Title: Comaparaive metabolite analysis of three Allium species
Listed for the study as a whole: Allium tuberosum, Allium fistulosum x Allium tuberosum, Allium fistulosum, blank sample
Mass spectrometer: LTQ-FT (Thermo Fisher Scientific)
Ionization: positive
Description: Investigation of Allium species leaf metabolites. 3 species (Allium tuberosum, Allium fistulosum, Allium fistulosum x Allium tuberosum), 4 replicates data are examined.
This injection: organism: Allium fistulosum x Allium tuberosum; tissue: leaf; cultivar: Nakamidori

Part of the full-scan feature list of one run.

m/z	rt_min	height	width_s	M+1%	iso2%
651.747	11.45	4.4e4	9	-	-
516.114	11.45	4.1e4	13	-	-
249.206	11.45	3.7e4	15	-	-
390.176	11.45	3.3e4	17	-	-
637.270	11.45	3.0e4	6	-	-
547.207	11.45	3.0e4	9	-	-
540.217	11.45	2.3e4	7	-	-
436.170	11.45	2.3e4	11	-	-
209.102	11.48	1.1e5	7	-	-
609.291	11.48	5.1e4	7	29	-
443.652	11.48	4.9e4	11	-	-
517.122	11.48	4.3e4	15	-	-
182.081	11.48	3.1e4	33	-	-
308.019	11.48	2.5e4	9	-	-
443.159	11.48	2.3e4	11	-	-
670.673	11.48	2.2e4	7	-	-
223.108	11.48	2.1e4	22	-	-
609.300	11.48	2.0e4	24	-	-
309.027	11.48	1.9e4	19	-	-
533.166	11.48	1.8e4	9	-	-
349.045	11.51	6.5e4	22	-	-
454.040	11.51	4.0e4	22	-	-
810.934	11.51	2.1e4	22	-	-
1146.754	11.51	2.0e4	26	82	-
209.102	11.54	8.7e4	15	-	-
235.181	11.70	1.0e5	8	-	-
609.290	11.70	4.1e4	84	-	-
224.012	11.70	4.0e4	26	-	-
249.206	11.70	3.2e4	13	-	-
250.991	11.70	1.7e4	15	-	-
182.985	11.70	1.6e4	19	-	-
249.206	11.76	2.7e4	9	-	-
173.128	11.79	5.5e4	11	-	-
274.006	11.79	3.6e4	21	-	-
173.128	11.89	6.9e4	13	-	-
329.006	11.89	1.9e4	22	-	-
195.088	12.01	2.6e4	54	-	-
540.612	12.04	2.1e4	23	-	-
307.083	12.04	1.6e4	36	-	-
253.128	12.07	5.8e4	9	-	-
270.155	12.07	4.3e4	9	-	-
235.181	12.10	1.1e5	5	-	-
249.206	12.13	3.4e4	29	-	-
300.144	12.18	6.4e4	7	-	-
235.180	12.21	1.1e5	27	-	-
274.006	12.24	4.1e4	35	-	-
173.127	12.27	4.5e4	14	-	-
173.128	12.30	1.1e5	5	-	-
132.102	12.36	3.8e4	10	-	-
610.294	12.36	1.7e4	72	-	-
223.108	12.39	9.2e4	11	-	-
132.102	12.39	4.3e4	7	-	-
380.300	12.39	3.3e4	11	-	-
434.201	12.42	3.1e4	7	-	-
330.118	12.45	5.4e4	5	-	-
594.223	12.45	2.1e4	14	-	-
612.207	12.48	2.0e4	32	-	-
610.210	12.51	2.4e4	25	-	-
781.259	12.54	7.1e4	20	37	-
253.128	12.54	3.6e4	13	-	-
666.244	12.57	9.4e4	6	-	-
798.285	12.57	4.6e4	24	-	-
540.946	12.60	1.8e4	13	-	-
195.087	12.64	1.8e4	11	-	-
253.128	12.67	8.0e4	15	-	-
270.155	12.67	5.6e4	13	-	-
383.144	12.70	1.6e4	11	-	-
384.222	12.75	8.7e4	11	-	-
390.212	12.75	6.8e4	9	-	-
173.129	12.78	6.3e4	9	-	-
912.352	12.78	5.7e4	9	-	-
910.337	12.78	4.2e4	9	-	-
1495.685	12.78	2.3e4	14	-	-
173.127	12.81	5.3e4	9	-	-
132.102	12.81	5.0e4	9	-	-
380.300	12.81	4.4e4	9	-	-
173.126	12.81	4.0e4	9	-	-
195.087	12.90	2.3e4	10	-	-
582.206	12.90	1.7e4	111	-	-
235.180	12.93	1.2e5	34	-	-
353.052	12.96	2.6e4	23	-	-
298.186	12.96	2.0e4	5	-	-
195.088	12.99	2.6e4	44	-	-
480.156	12.99	2.2e4	14	-	-
142.097	12.99	1.6e4	32	-	-
796.270	13.04	7.2e4	15	31	-
779.244	13.04	5.6e4	15	32	-
761.234	13.04	1.6e4	15	-	-
224.012	13.07	4.8e4	25	-	-
371.145	13.07	2.2e4	15	-	-
798.287	13.11	9.9e4	8	-	-
418.093	13.11	3.5e4	8	-	-
266.232	13.11	3.0e4	56	-	-
274.006	13.27	5.9e4	63	-	-
312.165	13.30	3.1e4	7	-	-
295.138	13.30	2.3e4	9	-	-
206.048	13.33	2.6e4	5	-	-
236.184	13.33	2.4e4	139	-	-
168.102	13.33	2.0e4	14	-	-
294.264	13.36	2.4e4	110	-	-
